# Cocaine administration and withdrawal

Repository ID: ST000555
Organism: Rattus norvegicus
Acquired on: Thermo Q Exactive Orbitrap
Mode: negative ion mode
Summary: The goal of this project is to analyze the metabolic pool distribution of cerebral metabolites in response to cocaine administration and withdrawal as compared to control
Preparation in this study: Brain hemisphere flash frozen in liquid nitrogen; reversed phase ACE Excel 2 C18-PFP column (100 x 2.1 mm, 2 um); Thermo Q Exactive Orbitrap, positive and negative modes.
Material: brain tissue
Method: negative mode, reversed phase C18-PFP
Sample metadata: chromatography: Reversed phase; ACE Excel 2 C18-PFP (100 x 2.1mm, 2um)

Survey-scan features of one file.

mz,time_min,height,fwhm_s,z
337.1,5.13,2.7e4,2,1
229.0,5.13,2.1e4,11,-
288.1,5.13,1.7e4,2,-
498.4,5.13,1.1e4,5,-
233.2,5.13,1.1e4,2,-
311.1,5.13,9.7e3,5,-
873.4,5.13,7.0e3,11,-
604.0,5.13,6.0e3,3,-
485.1,5.13,6.0e3,5,-
807.9,5.13,6.0e3,4,-
488.4,5.13,5.5e3,4,-
953.2,5.13,5.4e3,12,-
290.2,5.14,3.0e4,2,-
679.3,5.14,2.4e4,2,-
680.5,5.14,1.7e4,2,-
740.6,5.14,1.7e4,4,-
951.2,5.14,1.6e4,2,-
493.1,5.14,1.6e4,4,-
722.5,5.14,1.0e4,4,1
806.1,5.14,1.0e4,2,-
430.2,5.14,7.9e3,5,-
701.3,5.14,7.9e3,5,-
776.6,5.14,7.6e3,4,-
973.0,5.14,7.4e3,3,-
612.4,5.14,7.0e3,4,-
755.0,5.14,6.1e3,3,-
539.5,5.14,6.1e3,11,-
907.0,5.14,5.9e3,5,-
566.1,5.14,5.6e3,3,-
235.3,5.15,1.9e4,2,-
479.4,5.15,1.5e4,2,-
741.5,5.15,1.5e4,4,1
304.2,5.15,1.3e4,2,-
449.4,5.15,1.3e4,3,1
416.2,5.15,9.1e3,4,-
763.3,5.15,7.5e3,3,-
236.4,5.15,7.0e3,4,-
715.3,5.15,6.6e3,6,-
700.7,5.15,5.5e3,2,-
457.3,5.15,3.5e4,2,1
402.2,5.15,2.5e4,3,-
727.4,5.15,1.0e4,4,-
877.6,5.15,6.4e3,3,-
181.1,5.15,6.3e3,6,-
798.5,5.15,6.0e3,4,-
861.8,5.15,6.0e3,4,-
744.1,5.15,5.9e3,4,-
512.8,5.15,5.8e3,3,-
762.5,5.15,5.8e3,7,-
958.8,5.15,5.7e3,8,-
594.3,5.15,5.7e3,5,-
506.4,5.16,1.8e4,1,-
889.5,5.16,1.7e4,3,-
475.1,5.16,1.4e4,2,-
401.2,5.16,1.3e4,9,-
649.6,5.16,1.3e4,5,-
885.8,5.16,8.2e3,2,-
615.0,5.16,8.1e3,2,-
461.2,5.16,8.1e3,3,-
953.6,5.16,8.0e3,2,-
531.1,5.16,7.7e3,6,-
592.5,5.16,7.6e3,3,-
868.3,5.16,7.6e3,3,-
471.4,5.16,7.1e3,5,-
855.1,5.16,7.1e3,4,-
405.3,5.16,7.1e3,6,-
670.7,5.16,7.0e3,6,-
920.3,5.16,6.5e3,4,-
270.3,5.17,3.0e4,2,-
497.0,5.17,2.0e4,2,-
203.2,5.17,1.5e4,2,-
902.7,5.17,1.3e4,4,-
423.5,5.17,1.3e4,3,-
284.3,5.17,1.1e4,5,-
678.5,5.17,1.0e4,4,-
768.2,5.17,9.7e3,3,-
842.0,5.17,9.0e3,2,-
502.2,5.17,8.7e3,2,-
871.0,5.17,8.3e3,2,-
695.4,5.17,8.0e3,7,-
750.4,5.17,7.7e3,4,-
169.1,5.17,7.7e3,5,-
818.2,5.17,7.4e3,6,-
976.7,5.17,7.1e3,3,-
738.5,5.17,6.7e3,3,-
668.9,5.17,6.5e3,2,-
692.4,5.17,6.0e3,10,-
129.0,5.17,1.7e4,2,-
767.7,5.17,1.4e4,3,-
363.1,5.17,1.3e4,3,-
470.4,5.17,9.8e3,3,-
991.3,5.17,9.5e3,6,-
984.3,5.17,9.3e3,4,-
618.7,5.17,8.0e3,4,-
819.2,5.17,7.7e3,2,-
673.3,5.17,6.6e3,5,-
882.4,5.17,6.5e3,4,-
765.4,5.17,6.4e3,7,-
603.3,5.17,6.0e3,5,-
263.2,5.18,3.1e4,2,1
